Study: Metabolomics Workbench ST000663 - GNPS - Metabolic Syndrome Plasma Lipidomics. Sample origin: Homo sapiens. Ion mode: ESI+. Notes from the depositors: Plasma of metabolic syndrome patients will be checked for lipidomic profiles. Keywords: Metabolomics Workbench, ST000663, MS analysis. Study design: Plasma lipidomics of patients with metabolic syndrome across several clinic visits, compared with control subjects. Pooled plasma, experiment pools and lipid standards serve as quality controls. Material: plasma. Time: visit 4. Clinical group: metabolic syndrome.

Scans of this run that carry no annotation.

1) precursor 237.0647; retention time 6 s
vs (>50%): 158.9963	98.9759. s (20-50%): 159.0324. m (5-20%): 237.0655	219.0520	195.0362	177.0419	177.0074	116.9685. w (<5%): 116.9823.

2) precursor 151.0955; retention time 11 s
vs (>50%): 89.0551. m (5-20%): 134.0914	133.0923	133.0783	132.8753	123.1117	95.0807	91.0476	81.0643	79.0507.

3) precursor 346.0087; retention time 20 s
vs (>50%): 302.0037. s (20-50%): 258.0151. m (5-20%): 328.9859	328.1124	286.1096	242.9958	214.0235	143.9648	112.0934	98.9773.

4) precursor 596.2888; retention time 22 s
vs (>50%): 596.2845. s (20-50%): 579.2114	561.2449	461.1863	433.2025. m (5-20%): 561.1919	443.1732	389.1852	217.1073	173.0782.

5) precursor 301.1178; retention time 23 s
vs (>50%): 136.9400. s (20-50%): 301.1194	255.1134	218.9431. m (5-20%): 283.1079	241.0966	241.0111	202.9677	180.9792	120.9664.

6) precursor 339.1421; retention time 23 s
vs (>50%): 339.1413	322.1158. m (5-20%): 295.1288	278.9530	267.1401	267.0911	252.1056	175.0347	158.9975. w (<5%): 256.9914.

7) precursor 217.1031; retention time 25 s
vs (>50%): 217.1043. m (5-20%): 135.0031. w (<5%): 200.1470	182.1245	173.0719	157.0913	157.0155	155.0712	98.9763	55.0556.

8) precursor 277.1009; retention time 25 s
vs (>50%): 277.0984. s (20-50%): 217.0778	195.0386. m (5-20%): 235.0652	218.0569	217.0153	157.0170. w (<5%): 189.0865	112.9022	112.8944.

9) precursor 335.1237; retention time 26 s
vs (>50%): 335.1237. m (5-20%): 275.1448	275.0947	256.9665	255.1047	253.1404	253.1130	253.0489	253.0226	186.9934.

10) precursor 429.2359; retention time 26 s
vs (>50%): 369.0557	368.9970	346.9763	265.0594	180.8942. s (20-50%): 369.0230	368.9337	347.0926	303.0512	217.0138.

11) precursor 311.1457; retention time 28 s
vs (>50%): 294.1866	275.1987	251.0925	237.1113	209.1147. s (20-50%): 294.1172	293.2160. m (5-20%): 293.1164	252.1290	202.0915.

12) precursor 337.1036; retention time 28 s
vs (>50%): 337.1044	236.1036. m (5-20%): 201.0375.

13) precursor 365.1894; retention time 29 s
vs (>50%): 305.1089. s (20-50%): 198.1090. m (5-20%): 278.1480	263.1000	245.0873	228.0658	123.0831	115.0380	59.0714. w (<5%): 151.1133.

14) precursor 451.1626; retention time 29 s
vs (>50%): 451.1638	434.2091. s (20-50%): 433.2020. m (5-20%): 395.1049	377.0883	331.1259	156.0743	155.0689. w (<5%): 433.1617	390.1855.

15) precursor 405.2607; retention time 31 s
vs (>50%): 388.1844. s (20-50%): 105.0689. m (5-20%): 268.1275	267.1227	122.0687	121.0644	106.0732. w (<5%): 387.1682	129.0544	69.0354.

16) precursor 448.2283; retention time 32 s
vs (>50%): 431.2135	297.1318	133.0654. m (5-20%): 448.2304	413.2037	346.0224	302.1097	279.1206	119.0846	107.0838.

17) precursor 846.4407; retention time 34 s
vs (>50%): 415.2114. s (20-50%): 432.2382. m (5-20%): 846.4418	281.1391	119.0860. w (<5%): 397.2010	295.1182	135.0808.

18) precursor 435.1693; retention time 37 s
vs (>50%): 435.1728	418.2191	417.2183	119.0853. s (20-50%): 229.0042	135.0804	120.0897. m (5-20%): 283.1454	136.0830	121.0919.

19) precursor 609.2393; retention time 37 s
vs (>50%): 195.0355. s (20-50%): 609.2407. m (5-20%): 116.9680. w (<5%): 437.1919	194.1299.

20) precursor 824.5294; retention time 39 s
vs (>50%): 432.2389	415.2116. m (5-20%): 824.5269	438.1942	437.1945	119.0867. w (<5%): 410.2887	281.1396	135.0802.

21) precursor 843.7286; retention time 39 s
vs (>50%): 453.1674	437.1901	416.2190	415.2081. s (20-50%): 433.2380	432.2443. m (5-20%): 826.4630	432.2615	429.2421	119.0856.

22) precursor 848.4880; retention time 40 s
vs (>50%): 417.2199	416.2170	415.2129. s (20-50%): 434.2459	433.2430	432.2393. m (5-20%): 281.1391	120.0903	119.0868. w (<5%): 282.1429.

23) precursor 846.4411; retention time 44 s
vs (>50%): 415.2118. s (20-50%): 432.2383. m (5-20%): 846.4409	281.1395	119.0865. w (<5%): 397.2020	295.1181	135.0811.

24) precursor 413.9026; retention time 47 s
vs (>50%): 279.1251	133.0647	119.0860. s (20-50%): 396.9392	279.1139	263.1553	263.1278. m (5-20%): 397.1881	135.0821	133.0769.

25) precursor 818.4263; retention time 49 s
vs (>50%): 415.2121	387.1933. s (20-50%): 818.4269. m (5-20%): 432.2418	404.2211	331.1340	119.0869. w (<5%): 801.3962	281.1427	135.0822.

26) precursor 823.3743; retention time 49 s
vs (>50%): 437.1952. s (20-50%): 823.3822. m (5-20%): 409.1773. w (<5%): 415.2141	409.2547.

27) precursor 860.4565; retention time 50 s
vs (>50%): 446.2567	429.2292. s (20-50%): 415.2125. m (5-20%): 860.4566	432.2393	133.1011	119.0868. w (<5%): 295.1560	281.1384	135.0825.

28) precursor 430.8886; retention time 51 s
vs (>50%): 413.1954	279.1239	133.0649. s (20-50%): 430.8868	263.1281. m (5-20%): 414.2014	413.2283	318.9189	208.9550	98.9851.

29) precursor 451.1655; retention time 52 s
vs (>50%): 451.1635. s (20-50%): 433.8941	395.1001	331.1292. m (5-20%): 434.1672	433.1537	387.1961	377.0883	231.0803	175.0154.

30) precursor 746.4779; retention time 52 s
vs (>50%): 415.2111	332.2800	191.1788. s (20-50%): 432.2395	297.2441. m (5-20%): 746.4793	281.1367	209.1917	135.1187	119.0868.

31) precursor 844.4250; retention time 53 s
vs (>50%): 415.2116	413.1958. s (20-50%): 844.4268	432.2375	430.2257	279.1218. m (5-20%): 281.1401	263.1289	119.0865. w (<5%): 133.0648.

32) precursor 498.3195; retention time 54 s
vs (>50%): 498.3246. s (20-50%): 102.1280. m (5-20%): 463.3446	445.3111	438.2112	438.1891	277.2182	100.1095. w (<5%): 481.3412	364.1326.

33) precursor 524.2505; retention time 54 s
vs (>50%): 451.1658. s (20-50%): 395.1008. m (5-20%): 524.2578	433.1566	387.1941	377.0928	331.1294. w (<5%): 507.2386	339.0480	275.0671.

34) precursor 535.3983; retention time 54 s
vs (>50%): 535.3934	345.2152. s (20-50%): 518.3872	518.2473	517.3917	517.3021	414.9592	401.0977	389.2556	180.9785.

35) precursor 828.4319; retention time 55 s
vs (>50%): 414.2283	397.2007. s (20-50%): 415.2129. m (5-20%): 828.4270	432.2393	263.1278	119.0855. w (<5%): 766.3344	399.2157	247.1323.

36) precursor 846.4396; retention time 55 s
vs (>50%): 415.2128. s (20-50%): 432.2375. m (5-20%): 846.4414	281.1382	119.0858. w (<5%): 135.0804.

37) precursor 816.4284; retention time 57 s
vs (>50%): 415.2126. s (20-50%): 816.4308	432.2376	385.2003	251.1283. m (5-20%): 474.2834	457.2581	439.2465	402.2273	119.0867.

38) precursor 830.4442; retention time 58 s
vs (>50%): 415.2133. s (20-50%): 830.4427	432.2372	416.2429	399.2164. m (5-20%): 437.1909	397.2011	281.1418	235.1492	119.0855.

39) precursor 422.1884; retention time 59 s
vs (>50%): 405.1591	349.0972. s (20-50%): 293.0351. m (5-20%): 422.1839	293.0480	175.0161. w (<5%): 214.9586.

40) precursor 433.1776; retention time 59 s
vs (>50%): 416.2159	119.0856. s (20-50%): 120.0906. m (5-20%): 433.1758	415.2115	282.1398	281.1374	136.0825	135.0798	133.0642.

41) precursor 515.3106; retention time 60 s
vs (>50%): 515.3127. m (5-20%): 497.3585	59.0637. w (<5%): 498.2559	175.1270	120.0903	119.0847	119.0293	101.1188	100.1080.

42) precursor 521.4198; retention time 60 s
vs (>50%): 521.4196	504.2310. s (20-50%): 504.2557	461.2784	347.2923. m (5-20%): 485.3301	461.1996	449.3456	448.1721	88.1138.

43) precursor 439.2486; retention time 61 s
vs (>50%): 119.0867. s (20-50%): 261.1130	256.9628	232.9692. m (5-20%): 386.3085	318.9703	275.0182	214.9574	161.1299	133.0676.

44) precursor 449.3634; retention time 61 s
vs (>50%): 449.3672	393.0880. s (20-50%): 413.3461	337.0212. m (5-20%): 431.3766	431.3456	389.3324	315.1069	133.0651	119.0877.

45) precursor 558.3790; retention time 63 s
vs (>50%): 558.3808. m (5-20%): 498.2014	102.1293. w (<5%): 541.3392	523.3489	505.3278	498.2257	228.1934	144.1201	119.0900.

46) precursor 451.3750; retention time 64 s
vs (>50%): 434.1797. s (20-50%): 120.0883	119.0848. m (5-20%): 433.3763	433.3313	415.3154	398.3199	397.3122	395.1097	391.1729.

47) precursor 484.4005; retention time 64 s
vs (>50%): 467.3700	449.3630	431.3523	413.3424. s (20-50%): 403.3568	88.1135. m (5-20%): 484.3958	421.3632	395.3262	389.3465.

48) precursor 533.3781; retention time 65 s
vs (>50%): 533.3810. m (5-20%): 515.3802. w (<5%): 497.3455	491.2738	397.2010	337.2315	267.1718	184.0680	135.0998	119.0257.

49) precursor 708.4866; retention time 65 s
vs (>50%): 708.4880. m (5-20%): 691.4572. w (<5%): 691.2900	648.2958	413.1979	397.2116	277.2169	233.1896	184.0730	89.0603.

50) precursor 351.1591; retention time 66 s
vs (>50%): 277.0864. s (20-50%): 351.1577	193.0634	133.0681. m (5-20%): 259.0775	233.0564	231.0859	215.0866	203.0865	133.0298.

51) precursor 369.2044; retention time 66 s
vs (>50%): 278.0915. s (20-50%): 352.1637	277.0804	194.0691	193.0633. m (5-20%): 369.2032	234.0688	233.0553	201.1233	173.1316.

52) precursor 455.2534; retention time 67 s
vs (>50%): 455.2528	59.0626. m (5-20%): 419.3353	150.0307. w (<5%): 149.0255.

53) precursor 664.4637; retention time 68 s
vs (>50%): 664.4618. m (5-20%): 647.4330. w (<5%): 647.4706	647.2505	605.2194	446.2176	397.1956	321.2482	277.2155	184.0747.

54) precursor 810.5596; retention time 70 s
vs (>50%): 810.5566	397.2008. m (5-20%): 793.5311	414.2282	263.1268. w (<5%): 291.2326.

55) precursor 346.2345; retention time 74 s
vs (>50%): 237.1621	119.0862. s (20-50%): 346.2337. m (5-20%): 329.2332	329.0722	208.1173	207.1154	195.1175	131.0888	120.0916.

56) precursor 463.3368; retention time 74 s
vs (>50%): 403.2092. s (20-50%): 463.3307. m (5-20%): 430.0995. w (<5%): 107.0885.

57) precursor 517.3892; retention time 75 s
vs (>50%): 517.3865	458.2331	457.2767. s (20-50%): 458.2515. m (5-20%): 499.3701	146.9811	87.1078.

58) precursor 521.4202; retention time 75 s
vs (>50%): 184.0737. s (20-50%): 503.3327	185.0764. m (5-20%): 125.0005	104.1080. w (<5%): 519.6720	338.2779	105.1111	86.0978.

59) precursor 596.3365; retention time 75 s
vs (>50%): 596.3335. s (20-50%): 184.0732. w (<5%): 579.4289	579.2780	286.1089	244.0298	124.9980	119.0842.

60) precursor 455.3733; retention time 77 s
vs (>50%): 59.0628. s (20-50%): 419.3615	401.3396. m (5-20%): 455.3756	384.3418	279.1219	133.0653	119.0867. w (<5%): 438.3313	117.0669.

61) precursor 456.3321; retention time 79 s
vs (>50%): 456.3305	439.3100. s (20-50%): 439.3383	59.0648. m (5-20%): 344.9325	315.1934	165.0892	133.0896	123.0841	109.1027.

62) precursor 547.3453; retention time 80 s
vs (>50%): 547.3516	530.3749. s (20-50%): 184.0739. m (5-20%): 529.3722	517.2212	404.2247	292.2340	186.0768	185.0765	133.0860.

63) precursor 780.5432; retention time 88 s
vs (>50%): 780.5466. m (5-20%): 763.5211	502.3488. w (<5%): 496.3471	443.2753	305.2484	261.2195	184.0717	177.1114	133.0859.

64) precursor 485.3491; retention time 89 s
vs (>50%): 450.3745	359.2043. s (20-50%): 425.1691	425.1495	291.2329. m (5-20%): 468.3804	390.3402	263.1311	247.2059	177.1084.

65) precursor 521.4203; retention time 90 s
vs (>50%): 521.4177	184.0731. s (20-50%): 503.4059	503.3276	185.0767	104.1069. m (5-20%): 519.6824	485.4044	462.2517	391.3550.

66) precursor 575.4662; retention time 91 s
vs (>50%): 557.4589	184.0720. s (20-50%): 185.0771. m (5-20%): 539.4547	518.3246	515.3952	461.3649	279.2290	241.1825	125.0000.

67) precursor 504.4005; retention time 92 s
vs (>50%): 487.3533. s (20-50%): 361.2123. m (5-20%): 486.3510	363.2932	360.2086	293.2390	292.2343	291.2337	133.0858. w (<5%): 89.0602.

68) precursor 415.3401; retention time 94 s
vs (>50%): 398.2992	272.1578. s (20-50%): 271.1547. m (5-20%): 166.0953	165.0910	133.0854	122.0685	121.0647	89.0599. w (<5%): 209.1168.

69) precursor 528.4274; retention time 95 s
vs (>50%): 528.4247	387.2857. s (20-50%): 510.2940	88.1123. m (5-20%): 511.3254	281.2558	213.1489	104.1097	62.0619. w (<5%): 356.2943.

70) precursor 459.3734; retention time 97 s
vs (>50%): 442.3252. s (20-50%): 316.1839	315.1811. m (5-20%): 292.2343	248.2091	165.0898	133.0863	121.0647. w (<5%): 166.0937	89.0607.

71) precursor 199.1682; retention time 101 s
vs (>50%): 157.9723	111.1164	98.9737	69.0716. s (20-50%): 175.9875	158.0119	157.9791	111.1281	98.9611	55.0563.

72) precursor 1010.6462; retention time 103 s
vs (>50%): 1010.6544	544.3370. s (20-50%): 518.3223. m (5-20%): 522.3725	522.3410	518.3461	497.3477	496.3391. w (<5%): 544.3930	485.2641.

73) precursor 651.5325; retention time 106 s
vs (>50%): 651.5303. m (5-20%): 634.4521	633.4559	561.3016	59.0626. w (<5%): 616.4762	591.3826	591.2523	349.1696	184.0742.

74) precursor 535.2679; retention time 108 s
vs (>50%): 535.2694. s (20-50%): 59.0630. m (5-20%): 518.2272. w (<5%): 518.4031	504.3448	477.2180	476.1703	475.2126	445.2086	256.9603.

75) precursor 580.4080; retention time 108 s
vs (>50%): 522.3544. m (5-20%): 580.4044	504.3441	184.0728. w (<5%): 539.1372	497.0893	104.1068.

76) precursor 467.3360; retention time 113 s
vs (>50%): 450.3628	432.3622	414.3432	404.3608. s (20-50%): 449.3661	403.3566	319.2055	237.1513	236.1512	222.1337.

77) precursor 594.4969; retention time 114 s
vs (>50%): 576.4728	559.4667	558.4584	535.2771	497.0912	184.0728. s (20-50%): 577.4800. m (5-20%): 541.4559	534.3472	404.3640.

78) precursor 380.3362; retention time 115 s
vs (>50%): 320.1969. s (20-50%): 363.3096	338.2082	251.0494. m (5-20%): 319.1917	318.1817	195.1227. w (<5%): 321.1992	153.0694	89.0602.

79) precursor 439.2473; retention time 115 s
vs (>50%): 439.2484	319.1951. s (20-50%): 337.2059. m (5-20%): 379.2155	263.1274	207.1017	135.0808	133.0650. w (<5%): 161.1326	107.0858.

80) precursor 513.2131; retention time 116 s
vs (>50%): 457.1525. s (20-50%): 513.2123. w (<5%): 494.3526	477.3880	185.0774	184.0730.

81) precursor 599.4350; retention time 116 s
vs (>50%): 599.4366	319.1956. s (20-50%): 337.2042. m (5-20%): 526.2960	470.2224. w (<5%): 435.1672	364.1900	321.2625	219.1714	163.1061.

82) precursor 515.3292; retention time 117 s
vs (>50%): 459.1617	456.2899. s (20-50%): 515.3250	458.1591	441.1703	327.2913	104.1097. m (5-20%): 492.3442	412.2614	184.0738.

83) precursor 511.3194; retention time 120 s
vs (>50%): 184.0734. s (20-50%): 493.3497	185.0766	104.1077. m (5-20%): 328.2934	124.9999	105.1108. w (<5%): 492.3473	434.2746	86.0971.

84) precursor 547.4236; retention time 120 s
vs (>50%): 530.2109	443.3111. s (20-50%): 529.4288	505.3125	487.3330	487.3069	487.2119	323.2721	317.1751. m (5-20%): 474.1537.

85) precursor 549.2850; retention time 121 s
vs (>50%): 549.2863. s (20-50%): 532.2743	119.0849. m (5-20%): 532.2947	532.2350	531.3702	490.2381	185.0771	184.0718	59.0629.

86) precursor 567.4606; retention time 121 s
vs (>50%): 532.4462	447.2778. s (20-50%): 567.4615	549.4384	531.4490	507.3277	466.1860. m (5-20%): 522.3571	514.4330	507.3028.

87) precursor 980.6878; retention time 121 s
vs (>50%): 532.3381. s (20-50%): 980.6903. m (5-20%): 473.2696. w (<5%): 510.3481.

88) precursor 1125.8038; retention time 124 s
vs (>50%): 1125.8099	532.3375. s (20-50%): 533.3407. m (5-20%): 595.3763	594.3757	544.3427	531.3592	530.3574	473.2678. w (<5%): 677.4113.

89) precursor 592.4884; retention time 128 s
vs (>50%): 557.4578. s (20-50%): 575.4624	495.0764. m (5-20%): 574.4597	539.4453	531.2783	479.0468	461.3595	279.2318	277.2166.

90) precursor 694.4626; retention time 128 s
vs (>50%): 694.4630. s (20-50%): 634.4408	579.5378	184.0740. m (5-20%): 692.2491	634.4528	633.4393. w (<5%): 634.3459	631.4078	353.2042.

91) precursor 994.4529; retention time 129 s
vs (>50%): 489.2165	433.1537. s (20-50%): 994.4517	977.4240	865.3024	506.2435	377.0923. m (5-20%): 921.3639. w (<5%): 921.3994	321.0302.

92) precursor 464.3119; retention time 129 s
vs (>50%): 310.3077	292.2991. s (20-50%): 447.3454	446.3002	345.2177. m (5-20%): 429.3549	429.1870	401.3469	390.2758	223.0629.

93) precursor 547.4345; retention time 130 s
vs (>50%): 488.2824	59.0625. s (20-50%): 547.4387	529.4178	342.3081. m (5-20%): 531.2661	487.3098	341.2972	146.9798	119.0866.

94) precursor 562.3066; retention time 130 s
vs (>50%): 545.2490	503.2708	502.2580	441.2050	133.0634. s (20-50%): 531.2808	531.2592	503.2316	476.1829	433.1565.

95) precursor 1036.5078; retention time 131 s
vs (>50%): 531.2742. s (20-50%): 1036.5103	548.3004. m (5-20%): 397.2018. w (<5%): 547.2709	411.1794	307.1171	119.0855.

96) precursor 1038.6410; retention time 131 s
vs (>50%): 533.2802	532.2787. s (20-50%): 550.3078	549.3043	531.2756	508.3764. m (5-20%): 548.2999	398.2043	397.1981	119.0868.

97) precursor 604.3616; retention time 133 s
vs (>50%): 604.3632. s (20-50%): 546.3638	546.3422. m (5-20%): 487.2767	368.1501	342.0356	133.0627	74.0967. w (<5%): 263.0459	184.0718.

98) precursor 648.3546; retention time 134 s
vs (>50%): 118.0862. s (20-50%): 648.3494	531.2780. m (5-20%): 630.3897	588.3849	588.1709	554.2650	532.1209	184.0803	119.0848.

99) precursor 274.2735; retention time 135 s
vs (>50%): 274.2772. s (20-50%): 239.1710. m (5-20%): 257.2585	239.2081	221.1530. w (<5%): 193.1638	175.1489	95.0853	71.0832.

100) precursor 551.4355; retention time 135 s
vs (>50%): 534.2859	295.1949. s (20-50%): 551.4293	313.2033	119.0855. m (5-20%): 331.2178	279.1244	238.1689	237.1649	120.0901.
